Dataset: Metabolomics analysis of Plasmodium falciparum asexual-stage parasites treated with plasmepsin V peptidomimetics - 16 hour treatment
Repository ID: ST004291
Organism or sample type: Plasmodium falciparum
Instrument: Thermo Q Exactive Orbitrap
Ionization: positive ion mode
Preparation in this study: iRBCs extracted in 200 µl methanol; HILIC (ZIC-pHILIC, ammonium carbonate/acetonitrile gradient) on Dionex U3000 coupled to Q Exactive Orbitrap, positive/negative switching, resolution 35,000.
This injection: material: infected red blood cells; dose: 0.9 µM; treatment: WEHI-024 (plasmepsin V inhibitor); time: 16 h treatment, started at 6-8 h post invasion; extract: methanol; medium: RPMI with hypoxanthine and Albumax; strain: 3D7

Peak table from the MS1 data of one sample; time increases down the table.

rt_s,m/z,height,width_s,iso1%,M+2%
781,196.081,4.2e4,19,-,-
781,193.143,4.1e4,5,-,-
782,99.044,6.6e4,15,-,-
783,190.107,4.6e4,8,-,-
783,497.337,4.2e4,12,-,-
783,698.540,3.7e4,9,-,-
784,212.061,1.3e5,12,-,-
784,212.112,8.4e4,10,-,-
784,227.138,6.9e4,8,-,-
785,290.134,1.1e5,12,-,-
785,178.071,6.6e4,6,-,-
785,238.092,6.3e4,11,-,-
785,176.092,5.3e4,15,-,-
785,302.899,3.9e4,13,-,-
786,292.102,3.2e5,14,14,-
786,336.066,1.2e5,14,-,-
786,413.790,8.1e4,24,-,-
786,246.108,4.8e4,13,-,-
787,401.176,2.0e5,15,16,-
787,309.129,7.7e4,13,-,-
787,617.220,4.4e4,6,-,-
787,299.712,3.8e4,9,-,-
787,272.233,3.7e4,7,-,-
788,429.207,6.4e4,11,-,-
788,188.035,4.9e4,10,-,-
788,172.097,3.5e4,35,-,-
789,204.087,8.3e4,20,-,-
789,302.565,6.0e4,8,-,-
789,169.086,3.6e4,25,-,-
790,366.133,1.5e5,64,-,-
790,330.058,1.3e5,15,-,-
790,227.199,6.0e4,17,-,-
790,285.241,5.9e4,9,-,-
790,160.097,4.4e4,5,-,-
790,163.075,3.8e4,6,-,-
790,241.129,3.6e4,10,-,-
791,189.123,1.5e5,17,-,-
791,385.153,1.3e5,14,16,-
791,224.113,1.2e5,15,-,-
791,222.097,1.1e5,17,-,-
791,184.920,9.6e4,28,-,-
791,204.009,6.6e4,6,-,-
791,340.190,6.5e4,13,48,-
791,246.133,5.6e4,11,-,-
791,162.076,5.3e4,5,-,-
791,183.065,5.1e4,8,-,-
791,229.093,5.0e4,17,-,-
791,352.039,5.0e4,10,-,-
791,85.064,4.7e4,48,-,-
791,231.185,4.4e4,5,-,-
792,97.991,6.6e4,44,-,-
792,267.048,6.4e4,10,-,-
794,354.096,5.1e4,11,-,-
794,387.247,3.7e4,5,-,-
794,340.178,3.6e4,8,-,-
795,250.891,7.4e4,19,-,-
795,284.867,5.9e4,11,-,-
795,270.119,4.8e4,6,-,-
795,340.339,4.1e4,9,-,-
795,312.891,3.9e4,9,-,-
796,144.927,3.0e5,25,-,-
796,212.013,3.8e4,14,-,-
796,213.177,3.5e4,10,-,-
797,262.085,8.6e4,14,-,-
797,393.311,3.8e4,35,-,-
798,178.903,6.5e4,15,-,-
798,412.795,3.6e4,9,-,-
799,266.865,6.0e4,8,-,-
800,134.045,3.8e4,13,-,-
801,167.034,2.8e5,30,7,-
801,160.901,2.0e5,21,-,-
801,145.049,1.1e5,19,-,-
801,127.039,7.9e4,11,-,-
801,217.070,7.6e4,14,-,-
801,212.135,6.4e4,11,-,-
801,335.064,6.3e4,12,-,-
801,130.966,6.0e4,5,-,-
801,94.929,5.8e4,8,-,-
801,234.096,5.7e4,10,-,-
801,112.087,5.6e4,13,-,-
801,199.169,5.1e4,6,-,-
801,85.028,4.6e4,10,-,-
801,212.017,4.5e4,19,-,-
801,151.032,4.3e4,21,-,-
801,185.044,4.2e4,13,-,-
801,167.107,4.1e4,5,-,-
801,113.334,4.0e4,11,-,-
801,145.097,3.7e4,5,-,-
801,171.101,3.7e4,5,-,-
801,129.102,3.6e4,20,-,-
802,272.134,3.7e5,14,11,-
802,255.107,1.7e5,15,-,-
802,247.092,1.4e5,14,-,-
802,161.096,1.3e5,91,-,-
802,300.203,8.8e4,5,-,-
802,251.164,8.2e4,6,-,-
802,392.033,7.5e4,11,-,-
802,200.894,6.7e4,17,-,-
802,195.065,6.1e4,20,-,-
802,130.159,5.5e4,13,-,-
802,226.128,5.0e4,10,-,-
802,160.181,4.7e4,17,-,-
802,255.026,4.1e4,6,-,-
802,429.989,4.0e4,8,-,-
802,300.840,3.9e4,9,-,-
802,138.919,3.6e4,4,-,-
803,277.089,2.8e5,17,-,-
803,246.181,7.5e4,19,-,-
803,300.165,5.7e4,7,-,-
803,340.293,5.0e4,8,-,-
803,249.205,4.2e4,13,-,-
804,408.008,9.0e4,11,-,-
804,342.073,6.5e4,15,-,-
805,370.050,2.0e5,21,-,-
805,304.248,4.4e4,12,-,-
806,247.078,7.1e4,13,-,-
806,351.158,6.6e4,15,-,-
806,175.119,6.2e4,8,-,-
807,263.052,1.5e5,15,-,-
807,386.025,1.5e5,10,-,-
807,97.028,6.7e4,5,-,-
807,426.047,6.4e4,11,-,-
807,709.080,4.2e4,10,-,-
807,340.191,4.1e4,7,-,-
808,461.271,1.7e5,10,-,-
808,242.123,8.9e4,14,-,-
808,456.351,7.5e4,41,-,-
808,212.122,7.4e4,27,-,-
808,177.091,7.1e4,8,-,-
808,333.145,4.9e4,8,-,-
808,247.128,4.6e4,16,-,-
809,320.090,3.9e5,16,15,-
809,358.046,3.3e5,11,15,-
809,166.050,2.7e5,50,-,-
809,209.069,1.3e5,18,-,-
809,212.078,1.3e5,52,-,-
809,808.033,6.9e4,12,-,-
809,766.042,6.3e4,10,-,-
809,207.086,5.5e4,6,-,-
809,687.099,2.0e5,15,-,-
809,708.078,1.6e5,14,-,-
809,360.223,1.5e5,11,-,-
809,170.057,5.7e4,7,-,-
809,236.080,5.6e4,9,-,-
809,337.997,5.5e4,7,-,-
809,177.055,4.7e4,10,-,-
809,706.075,4.6e4,13,-,-
810,774.031,6.4e4,5,-,-
811,343.552,8.0e4,8,-,-
811,732.540,7.8e4,10,74,-
811,239.139,7.7e4,27,-,-
811,702.569,6.9e4,9,-,-
811,716.065,6.7e4,14,-,-
811,233.113,6.6e4,20,-,-
811,724.553,6.0e4,6,-,-
811,1036.627,5.9e4,10,-,-
812,724.052,3.3e5,17,28,-
812,683.091,1.7e5,10,61,-
812,212.074,1.7e5,46,-,-
812,667.123,1.3e5,10,-,-
812,247.140,1.1e5,10,-,-
812,1014.646,1.1e5,8,91,-
812,150.026,8.0e4,8,-,-
812,158.154,7.2e4,7,-,-
812,139.017,6.6e4,13,-,-
812,1007.161,6.4e4,5,-,-
812,782.015,5.5e4,11,-,-
812,187.108,5.5e4,14,-,-
812,375.199,3.5e4,13,-,-
813,694.083,2.7e5,11,66,-
813,713.060,2.0e5,13,36,-
813,675.105,1.9e5,11,63,-
813,705.073,1.7e5,13,55,-
813,365.083,8.1e4,13,-,-
813,741.028,7.5e4,12,-,-
813,564.050,6.4e4,14,-,-
814,815.698,1.0e5,38,-,-
814,525.060,9.4e4,7,-,-
814,1017.650,8.6e4,8,-,-
814,585.167,8.2e4,9,-,-
815,428.034,3.5e5,14,-,-
815,136.062,2.3e5,16,-,-
815,223.096,1.8e5,202,-,-
815,732.038,1.7e5,7,34,-
815,1025.637,1.4e5,7,85,-
815,1044.614,1.2e5,10,-,-
815,100.112,1.1e5,60,-,-
815,97.029,1.1e5,14,-,-
815,268.104,1.1e5,12,-,-
815,1006.660,1.0e5,8,-,-
815,244.092,7.9e4,8,-,-
815,1037.128,7.6e4,7,-,-
815,342.265,6.5e4,5,-,-
815,136.056,4.7e4,15,-,-
816,713.562,1.5e5,11,-,-
816,721.046,1.1e5,11,64,-
816,824.008,8.9e4,13,-,-
816,188.128,7.1e4,17,-,-
816,547.210,7.1e4,11,-,-
816,392.287,6.4e4,27,-,-
816,995.668,5.3e4,9,-,-
817,524.057,3.7e5,13,-,-
817,205.118,8.3e4,10,-,-
817,276.195,7.8e4,15,-,-
817,1033.621,7.4e4,10,-,-
817,88.075,7.3e4,19,-,-
818,740.026,2.8e5,15,-,-
818,452.359,7.3e4,9,-,-
818,742.027,6.5e4,9,-,-
819,212.116,1.5e5,39,-,-
819,212.067,1.0e5,9,-,-
819,176.875,1.0e5,17,-,-
819,797.984,8.1e4,7,-,-
819,219.047,7.2e4,12,-,-
820,209.165,1.1e5,65,-,-
820,340.225,1.0e5,77,-,-
820,231.145,9.9e4,5,-,-
820,162.112,7.0e4,10,-,-
820,302.565,6.9e4,5,-,-
820,813.681,6.0e4,25,-,-
821,349.117,1.5e5,45,-,-
821,241.129,8.2e4,8,-,-
821,359.236,8.2e4,14,-,-
821,214.128,7.6e4,10,-,-
821,173.081,5.7e4,7,-,-
821,816.701,5.5e4,19,-,-
822,279.158,1.9e5,204,-,-
822,235.021,1.9e5,22,-,-
822,338.182,4.9e4,15,-,-
823,309.129,2.5e5,15,-,-
823,212.061,1.2e5,28,-,-
823,296.065,1.2e5,14,-,-
823,183.058,8.2e4,9,-,-
823,183.102,8.0e4,7,-,-
823,210.149,5.1e4,9,-,-
823,416.155,4.6e4,15,-,-
823,272.977,4.0e4,6,-,-
824,111.044,2.4e5,18,-,-
824,251.164,7.7e4,5,-,-
824,202.117,7.7e4,8,-,-
824,243.118,6.8e4,8,-,-
824,227.198,6.5e4,20,-,-
824,183.065,6.2e4,11,-,-
824,205.058,5.9e4,8,-,-
824,148.039,5.6e4,10,-,-
824,87.044,4.2e4,17,-,-
824,184.079,4.1e4,7,-,-
825,284.079,1.0e5,20,-,-
825,352.117,6.3e4,10,-,-
825,280.091,4.5e4,10,-,-
825,168.069,3.6e4,10,-,-
826,185.090,1.7e5,15,-,-
826,114.091,7.6e4,26,-,-
826,229.147,5.1e4,10,-,-
827,99.044,1.3e5,14,-,-
827,174.076,4.9e4,10,-,-
827,177.054,4.6e4,20,-,-
827,761.876,4.1e4,4,-,-
827,740.947,3.7e4,9,-,-
828,260.114,1.7e5,16,-,-
828,192.106,1.2e5,12,-,-
828,336.086,8.2e4,9,-,-
828,342.265,6.7e4,22,-,-
829,332.090,2.3e5,31,-,-
829,263.073,1.9e5,13,-,-
830,174.087,3.1e5,22,-,-
830,104.107,6.2e4,12,-,-
830,533.057,4.8e4,5,-,-
831,237.063,3.7e5,15,22,-
831,179.055,1.5e5,23,-,-
831,453.277,7.0e4,10,-,-
831,125.000,5.6e4,10,-,-
831,163.075,4.7e4,4,-,-
832,293.997,6.0e4,10,-,-
832,128.070,4.5e4,7,-,-
833,549.032,6.1e4,9,-,-
833,320.716,4.6e4,7,-,-
833,326.280,4.2e4,8,-,-
834,511.075,9.8e4,16,-,-
834,462.349,6.7e4,7,-,-
834,490.250,4.5e4,11,-,-
835,112.050,3.7e5,14,-,-
835,375.223,3.5e5,14,19,-
835,187.060,1.1e5,19,-,-
835,895.000,5.8e4,12,-,-
835,146.081,5.3e4,9,-,-
836,363.079,5.9e4,8,-,-
836,894.001,5.6e4,5,-,-
836,169.049,5.4e4,9,-,-
836,286.149,4.9e4,21,-,-
836,340.192,4.6e4,9,-,-
836,277.730,4.0e4,15,-,-
837,247.092,3.0e5,15,-,-
837,717.059,1.8e5,14,-,-
837,240.108,1.0e5,15,-,-
837,175.091,3.7e4,10,-,-
838,223.081,3.7e5,18,12,-
838,732.996,4.8e4,12,-,-
838,289.049,4.2e4,5,-,-
839,739.985,8.7e4,13,-,-
839,132.054,8.3e4,13,-,-
840,711.068,3.2e5,15,15,108
840,737.989,1.5e5,20,-,-
840,709.070,1.5e5,17,-,-
840,719.056,9.3e4,7,-,-
840,132.045,7.5e4,9,-,-
841,733.994,3.2e5,25,-,-
841,472.376,8.6e4,14,-,-
841,338.050,6.4e4,7,-,-
841,340.314,4.8e4,9,-,-
842,715.062,2.6e5,18,-,-
842,351.250,8.2e4,5,-,-
842,343.152,6.8e4,11,-,-
842,248.096,3.7e4,7,-,-
843,735.992,3.1e5,17,-,-
843,330.139,1.2e5,11,-,-
843,302.565,9.8e4,10,-,-
843,285.047,7.8e4,7,-,-
843,245.059,3.6e4,7,-,-
844,163.060,2.4e5,15,-,-
844,235.021,2.1e5,11,-,-
844,351.068,1.2e5,6,-,-
844,311.090,1.1e5,19,-,-
844,758.916,1.0e5,25,-,-
844,330.072,1.0e5,10,-,-
844,264.119,8.2e4,4,-,-
844,285.241,7.6e4,11,-,-
845,731.998,3.1e5,23,-,-
845,412.138,2.0e5,13,-,-
845,754.922,2.0e5,27,-,-
845,268.190,1.6e5,205,-,-
845,277.103,1.6e5,11,-,-
845,244.202,1.5e5,6,-,-
845,127.039,1.4e5,16,-,-
845,133.063,1.2e5,8,-,-
845,85.028,1.1e5,8,-,-
845,750.929,9.6e4,4,-,-
845,97.028,4.1e4,8,-,-
846,170.021,1.9e5,11,-,-
846,730.000,1.7e5,14,-,-
846,308.062,1.3e5,7,-,-
846,340.302,1.2e5,15,-,-
846,290.080,9.0e4,13,-,-
846,760.914,9.0e4,3,-,-
846,308.032,9.0e4,10,-,-
846,332.257,4.5e4,7,-,-
846,264.755,4.2e4,8,-,-
846,756.920,1.9e5,15,-,-
846,777.849,1.7e5,9,-,-
846,114.055,1.7e5,11,-,-
846,796.781,1.3e5,11,-,-
846,336.690,1.2e5,10,-,-
846,250.118,1.2e5,7,-,-
846,779.845,1.1e5,8,-,-
846,346.025,5.3e4,7,-,-
846,251.069,4.5e4,9,-,-
847,145.049,3.4e5,18,-,-
847,383.115,2.5e5,12,-,-
847,752.924,1.9e5,14,-,-
847,312.128,1.5e5,7,-,-
847,773.854,1.4e5,10,-,-
847,456.351,1.3e5,3,-,-
847,212.084,5.8e4,5,-,-
848,132.039,3.7e5,8,-,-
848,132.100,1.6e5,8,-,-
848,291.064,1.4e5,9,-,-
848,260.760,6.3e4,15,-,-
849,348.044,3.7e5,13,-,-
849,775.852,1.8e5,5,-,-
849,134.076,1.1e5,15,-,-
849,405.984,7.0e4,8,-,-
850,87.079,2.4e5,7,-,-
850,233.059,1.6e5,14,-,-
851,132.051,3.5e5,13,-,-
851,729.041,1.2e5,7,-,-
851,115.050,8.2e4,17,-,-
852,114.893,1.9e5,32,-,-
852,423.956,1.8e5,8,-,-
852,118.122,1.7e5,5,-,-
852,817.713,6.0e4,8,-,-
853,347.049,3.3e5,14,-,-
853,179.048,2.3e5,14,-,-
853,497.888,1.6e5,11,-,-
853,475.323,5.3e4,8,-,-
854,226.128,3.0e5,6,-,-
854,262.050,2.5e5,19,-,-
854,195.102,2.3e5,7,-,-
854,399.089,1.6e5,8,-,-
854,584.412,1.5e5,7,-,-
854,92.044,6.7e4,12,-,-
855,343.164,3.8e5,11,-,-
855,810.580,1.6e5,7,-,-
855,645.752,7.0e4,11,-,-
856,170.032,3.7e5,18,-,-
856,114.066,3.4e5,14,-,-
856,87.079,2.8e5,8,-,-
856,495.891,2.5e5,13,-,-
856,186.828,1.4e5,11,-,-
856,719.682,1.3e5,9,-,-
856,90.057,6.0e4,7,-,-
